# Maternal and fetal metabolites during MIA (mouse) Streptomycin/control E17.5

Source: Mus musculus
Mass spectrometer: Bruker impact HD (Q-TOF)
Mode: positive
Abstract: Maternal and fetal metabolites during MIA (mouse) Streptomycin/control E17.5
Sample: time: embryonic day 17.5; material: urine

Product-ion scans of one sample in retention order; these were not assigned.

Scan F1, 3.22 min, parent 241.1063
**main peaks, > 20 %** 180.0681 / 181.0880 / 192.0788 / 223.0939 / 241.1064
**other peaks, ≤ 20 %** 127.0361 / 133.0257 / 165.0595 / 173.0070 / 179.0675

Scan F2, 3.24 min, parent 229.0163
**main peaks, > 20 %** 149.0599 / 229.0178
**other peaks, ≤ 20 %** 76.0377 / 131.0440 / 150.0597 / 164.0707 / 185.0032 / 193.0945 / 210.1068 / 217.1025

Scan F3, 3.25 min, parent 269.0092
**main peaks, > 20 %** 136.0736 / 164.0390 / 171.0421 / 189.0517 / 269.0130
**other peaks, ≤ 20 %** 149.0698 / 151.1140 / 190.0587 / 206.1020 / 207.0595

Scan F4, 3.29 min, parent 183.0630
**main peaks, > 20 %** 107.0484 / 113.9619 / 131.9724 / 141.9602 / 159.9680 / 183.0633
**other peaks, ≤ 20 %** 136.0313 / 140.9517 / 172.0353 / 177.9749

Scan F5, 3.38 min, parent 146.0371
**main peaks, > 20 %** 104.0065 / 134.5296 / 135.0067 / 137.3681 / 143.5333
**other peaks, ≤ 20 %** 119.0499

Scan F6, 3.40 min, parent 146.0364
**main peaks, > 20 %** 91.0547 / 119.0522 / 120.0588 / 133.0895 / 135.0327 / 142.9908 / 144.0474 / 146.0355
**other peaks, ≤ 20 %** 97.0637 / 121.0312

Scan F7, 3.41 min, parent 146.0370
**main peaks, > 20 %** 91.0536 / 98.9709 / 100.1124 / 103.0218 / 113.9839 / 119.0545 / 120.0534 / 120.0826 / 121.0352 / 144.0378

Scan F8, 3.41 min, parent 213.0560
**main peaks, > 20 %** 91.0528 / 92.0569
**other peaks, ≤ 20 %** 162.0112 / 172.0452 / 195.0807 / 196.0820 / 196.1060 / 197.0830 / 206.0460 / 211.0515

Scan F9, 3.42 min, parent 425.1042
**main peaks, > 20 %** 224.0596 / 232.0383 / 268.0503 / 286.0580 / 425.1018
**other peaks, ≤ 20 %** 207.0600 / 216.0604 / 234.0745 / 250.0386 / 355.1354

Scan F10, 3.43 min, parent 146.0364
**main peaks, > 20 %** 86.0939 / 87.0526 / 119.0465 / 121.0338 / 122.0841 / 124.0149 / 130.0659 / 135.0427 / 144.0338 / 146.0370

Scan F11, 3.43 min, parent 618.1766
**main peaks, > 20 %** 224.0604 / 263.1281 / 365.1015 / 366.1768 / 425.1007 / 425.2220 / 426.1013 / 439.1609 / 615.1877 / 616.1725

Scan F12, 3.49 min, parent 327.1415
**main peaks, > 20 %** 121.0640 / 327.1420
**other peaks, ≤ 20 %** 85.0267 / 167.0741 / 187.0744 / 202.0399 / 220.1144 / 249.1052 / 311.1176 / 325.0937

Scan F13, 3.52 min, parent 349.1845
**main peaks, > 20 %** 349.1834
**other peaks, ≤ 20 %** 125.0052 / 169.1073 / 185.0861 / 261.0853 / 265.1467 / 311.0282 / 329.0814 / 330.1231 / 347.1504

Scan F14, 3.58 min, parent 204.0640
**main peaks, > 20 %** 131.0488 / 158.0538 / 159.0443 / 160.0760
**other peaks, ≤ 20 %** 101.0890 / 130.0650 / 141.0583 / 149.0289 / 178.0442 / 182.0162

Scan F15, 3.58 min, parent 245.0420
**main peaks, > 20 %** 245.0439
**other peaks, ≤ 20 %** 87.0999 / 94.0669 / 139.0953 / 149.0963 / 188.0700 / 212.1622 / 215.0234 / 227.1494 / 228.1668

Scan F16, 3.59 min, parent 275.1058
**main peaks, > 20 %** 116.0708 / 214.0488 / 275.1061
**other peaks, ≤ 20 %** 104.0552 / 117.0672 / 160.0470 / 186.1161 / 227.1063 / 247.1130 / 266.0386

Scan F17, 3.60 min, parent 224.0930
**main peaks, > 20 %** 107.0031 / 111.0856 / 121.0730 / 123.0282 / 131.0714 / 146.0657 / 151.0503 / 159.0440 / 207.1313 / 214.0451

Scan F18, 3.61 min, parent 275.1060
**main peaks, > 20 %** 116.0706 / 214.0441
**other peaks, ≤ 20 %** 104.0558 / 117.0717 / 146.0609 / 247.1082 / 248.0207 / 252.0436 / 273.1817 / 275.1067

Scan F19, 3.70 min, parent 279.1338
**main peaks, > 20 %** 122.0606 / 148.1145 / 158.0959 / 175.1243 / 192.1010 / 219.1110 / 229.1479 / 237.1196 / 252.1396 / 279.1317

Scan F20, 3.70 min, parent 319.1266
**main peaks, > 20 %** 319.1259
**other peaks, ≤ 20 %** 130.0630 / 155.0715 / 165.0712 / 188.0739 / 198.0861 / 301.1089 / 301.1349 / 307.0861 / 317.1583

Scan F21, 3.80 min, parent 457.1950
**main peaks, > 20 %** 225.1083 / 255.0759
**other peaks, ≤ 20 %** 130.0659 / 223.0947 / 226.1097 / 233.0927 / 243.1100 / 256.0732 / 283.1064 / 455.1274

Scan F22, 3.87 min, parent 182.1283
**main peaks, > 20 %** 159.9704 / 182.1290
**other peaks, ≤ 20 %** 97.9678 / 131.9624 / 139.0806 / 141.9599 / 144.0572 / 154.9976 / 158.0632 / 159.9250

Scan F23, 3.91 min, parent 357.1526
**main peaks, > 20 %** 355.1788 / 357.1536
**other peaks, ≤ 20 %** 181.1343 / 185.0395 / 195.0992 / 273.1033 / 285.0855 / 321.1494 / 355.0904 / 355.2385

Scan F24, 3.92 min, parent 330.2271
**main peaks, > 20 %** 330.2287
**other peaks, ≤ 20 %** 109.0999 / 128.0641 / 144.0991 / 155.0990 / 161.0998 / 162.0953 / 189.0911 / 190.0942 / 307.1603

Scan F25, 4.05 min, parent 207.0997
**main peaks, > 20 %** 207.0965
**other peaks, ≤ 20 %** 132.0388 / 143.0049 / 145.0639 / 150.9736 / 164.0711 / 169.9625 / 175.0483 / 188.9889 / 189.1210

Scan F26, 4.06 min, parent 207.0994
**main peaks, > 20 %** 207.1000
**other peaks, ≤ 20 %** 76.0378 / 117.0614 / 125.9899 / 131.0849 / 139.0686 / 150.0579 / 153.0504 / 160.0715 / 188.0707

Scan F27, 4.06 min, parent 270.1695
**main peaks, > 20 %** 106.0776 / 107.0863 / 116.0742 / 128.1069 / 133.0988 / 135.1128 / 169.9296 / 172.9526 / 254.1042 / 270.1676

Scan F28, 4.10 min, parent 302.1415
**main peaks, > 20 %** 143.0886 / 147.0823 / 161.0958 / 285.1131 / 302.1382
**other peaks, ≤ 20 %** 189.0910 / 208.1019 / 239.1394 / 283.2032 / 286.1200

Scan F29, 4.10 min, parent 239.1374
**main peaks, > 20 %** 134.0954 / 197.1275 / 239.1346
**other peaks, ≤ 20 %** 84.0831 / 99.1151 / 105.0360 / 135.0990 / 180.0987 / 181.1268 / 223.1318

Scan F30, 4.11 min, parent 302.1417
**main peaks, > 20 %** 117.0710 / 159.0801 / 161.0969 / 189.0953 / 225.1083 / 239.1396 / 283.0966 / 285.1173 / 300.1269 / 302.1458

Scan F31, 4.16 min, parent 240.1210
**main peaks, > 20 %** 240.1189
**other peaks, ≤ 20 %** 95.0870 / 112.0819 / 165.1267 / 177.1328 / 180.9938 / 183.1359 / 193.1403 / 214.0750 / 238.1030

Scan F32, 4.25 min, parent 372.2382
**main peaks, > 20 %** 372.2360
**other peaks, ≤ 20 %** 82.0713 / 85.0290 / 121.0983 / 133.1012 / 163.1149 / 197.1178 / 234.0857 / 254.1478 / 295.1589

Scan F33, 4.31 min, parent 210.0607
**main peaks, > 20 %** 178.0563 / 187.0415 / 196.0500
**other peaks, ≤ 20 %** 122.0734 / 123.0792 / 146.9957 / 164.1169 / 165.0484 / 197.0483 / 199.0551

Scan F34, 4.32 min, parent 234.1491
**main peaks, > 20 %** 201.1155 / 216.1363 / 234.1519
**other peaks, ≤ 20 %** 145.0852 / 157.0896 / 172.0759 / 173.0828 / 188.1072 / 202.1194 / 217.1438

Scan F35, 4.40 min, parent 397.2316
**main peaks, > 20 %** 210.1080
**other peaks, ≤ 20 %** 117.0907 / 126.0252 / 140.0640 / 154.0820 / 163.1126 / 211.1310 / 236.1227 / 395.0441 / 395.1715

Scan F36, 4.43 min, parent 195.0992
**main peaks, > 20 %** 195.0981
**other peaks, ≤ 20 %** 116.9618 / 120.0573 / 123.0109 / 131.0009 / 136.0814 / 163.0655 / 170.9780 / 175.0772 / 179.0805

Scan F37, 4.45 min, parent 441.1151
**main peaks, > 20 %** 199.0208 / 441.1109
**other peaks, ≤ 20 %** 143.0673 / 213.1264 / 235.1453 / 265.0858 / 291.1120 / 308.1342 / 379.2190 / 439.2261

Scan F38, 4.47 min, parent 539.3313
**main peaks, > 20 %** 252.1581 / 270.1705 / 507.4997
**other peaks, ≤ 20 %** 149.1320 / 177.1239 / 271.1755 / 395.4821 / 498.4967 / 509.9993 / 516.5217

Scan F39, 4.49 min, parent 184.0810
**main peaks, > 20 %** 156.1388
**other peaks, ≤ 20 %** 85.0654 / 97.9691 / 113.9569 / 131.9745 / 138.0357 / 141.9574 / 156.0975 / 157.1427 / 159.9691

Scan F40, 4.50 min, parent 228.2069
**main peaks, > 20 %** 121.0655 / 167.0698
**other peaks, ≤ 20 %** 82.0642 / 121.1047 / 122.0632 / 159.9638 / 168.0761 / 175.1162 / 183.1430 / 184.1477

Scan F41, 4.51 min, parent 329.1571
**main peaks, > 20 %** 329.1597
**other peaks, ≤ 20 %** 136.0385 / 149.0600 / 166.0607 / 184.0769 / 222.1044 / 237.1546 / 285.1010 / 295.1014 / 327.1219

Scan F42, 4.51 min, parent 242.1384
**main peaks, > 20 %** 156.1341 / 183.1495 / 242.1381
**other peaks, ≤ 20 %** 121.1024 / 149.0962 / 157.1414 / 167.0671 / 184.1535 / 224.1242 / 227.0911

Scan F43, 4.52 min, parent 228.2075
**main peaks, > 20 %** 167.0698 / 183.1470
**other peaks, ≤ 20 %** 121.0670 / 122.0653 / 156.1427 / 168.0718 / 183.0323 / 203.0227 / 216.0822 / 228.2047

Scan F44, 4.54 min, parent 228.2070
**main peaks, > 20 %** 119.0213 / 130.0752 / 167.0683 / 168.0711 / 183.1475 / 216.0810 / 219.0570 / 220.0852 / 228.2033
**other peaks, ≤ 20 %** 135.0409

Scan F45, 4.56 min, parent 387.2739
**main peaks, > 20 %** 205.1310
**other peaks, ≤ 20 %** 203.1143 / 206.1355 / 207.1391 / 223.1328 / 239.0943 / 321.0988 / 343.8710 / 385.1828 / 385.2300

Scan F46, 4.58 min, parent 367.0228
**main peaks, > 20 %** 287.0620 / 317.2146 / 367.0249
**other peaks, ≤ 20 %** 95.0835 / 157.1035 / 161.0965 / 183.1461 / 289.1329 / 335.2212 / 365.1461

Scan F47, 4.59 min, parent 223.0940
**main peaks, > 20 %** 223.0928
**other peaks, ≤ 20 %** 85.0282 / 121.1031 / 143.0282 / 159.0327 / 165.0551 / 179.0646 / 200.1024 / 202.0919 / 207.0678

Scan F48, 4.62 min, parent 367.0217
**main peaks, > 20 %** 287.0610 / 367.0208
**other peaks, ≤ 20 %** 126.0136 / 203.1245 / 255.1260 / 279.1460 / 288.0634 / 301.1792 / 329.1833 / 365.1999

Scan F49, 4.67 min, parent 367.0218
**main peaks, > 20 %** 365.1922 / 367.0238
**other peaks, ≤ 20 %** 84.0833 / 123.0805 / 130.0872 / 171.0859 / 219.0872 / 287.0602 / 317.1915 / 365.1419

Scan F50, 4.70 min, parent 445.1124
**main peaks, > 20 %** 269.0802 / 445.1149
**other peaks, ≤ 20 %** 174.0757 / 213.0918 / 237.0529 / 253.0520 / 254.0563 / 270.0831 / 271.0630 / 379.0203

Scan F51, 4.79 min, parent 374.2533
**main peaks, > 20 %** 374.2543
**other peaks, ≤ 20 %** 85.0314 / 131.0847 / 151.1493 / 171.1370 / 221.1123 / 287.1140 / 297.1798 / 313.1660 / 330.8991

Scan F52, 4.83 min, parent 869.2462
**main peaks, > 20 %** 259.0965 / 435.1340
**other peaks, ≤ 20 %** 149.0578 / 191.0566 / 304.1118 / 367.0204 / 402.1799 / 457.1099 / 697.1863 / 802.4249

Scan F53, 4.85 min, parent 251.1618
**main peaks, > 20 %** 251.1646
**other peaks, ≤ 20 %** 107.0859 / 130.0167 / 137.0079 / 137.9639 / 149.1362 / 189.1254 / 233.1210 / 241.0850 / 242.1075

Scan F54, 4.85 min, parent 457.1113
**main peaks, > 20 %** 457.1070
**other peaks, ≤ 20 %** 151.1253 / 199.0183 / 259.1004 / 281.0770 / 311.0457 / 407.2223 / 435.0508 / 455.1923 / 455.2281

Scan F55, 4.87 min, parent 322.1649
**main peaks, > 20 %** 151.0731 / 204.1627 / 247.1347 / 322.1660
**other peaks, ≤ 20 %** 133.1008 / 152.9701 / 168.1066 / 247.0914 / 248.1306 / 292.9973

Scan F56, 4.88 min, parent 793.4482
**main peaks, > 20 %** 86.0979 / 201.1196 / 229.1111 / 247.1248 / 262.7995 / 360.2061 / 503.1079 / 670.8899 / 784.4520 / 793.4396

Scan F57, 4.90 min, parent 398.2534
**main peaks, > 20 %** 398.2535
**other peaks, ≤ 20 %** 91.0416 / 128.9614 / 133.1019 / 135.1153 / 245.1084 / 317.1887 / 337.0898 / 339.1898 / 396.2148

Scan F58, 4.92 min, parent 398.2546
**main peaks, > 20 %** 398.2540
**other peaks, ≤ 20 %** 85.0330 / 139.1167 / 175.0485 / 186.9651 / 223.0694 / 257.1056 / 315.2138 / 379.0148 / 396.2533

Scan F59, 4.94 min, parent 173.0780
**main peaks, > 20 %** 150.0131 / 173.0771
**other peaks, ≤ 20 %** 84.9566 / 104.0094 / 125.9908 / 127.0516 / 132.0182 / 135.0839 / 159.0783 / 162.0034

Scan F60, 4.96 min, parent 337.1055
**main peaks, > 20 %** 131.0709 / 255.0674 / 262.1230 / 337.1092
**other peaks, ≤ 20 %** 258.0891 / 265.0888 / 317.2241 / 319.1603 / 335.1383 / 335.1888
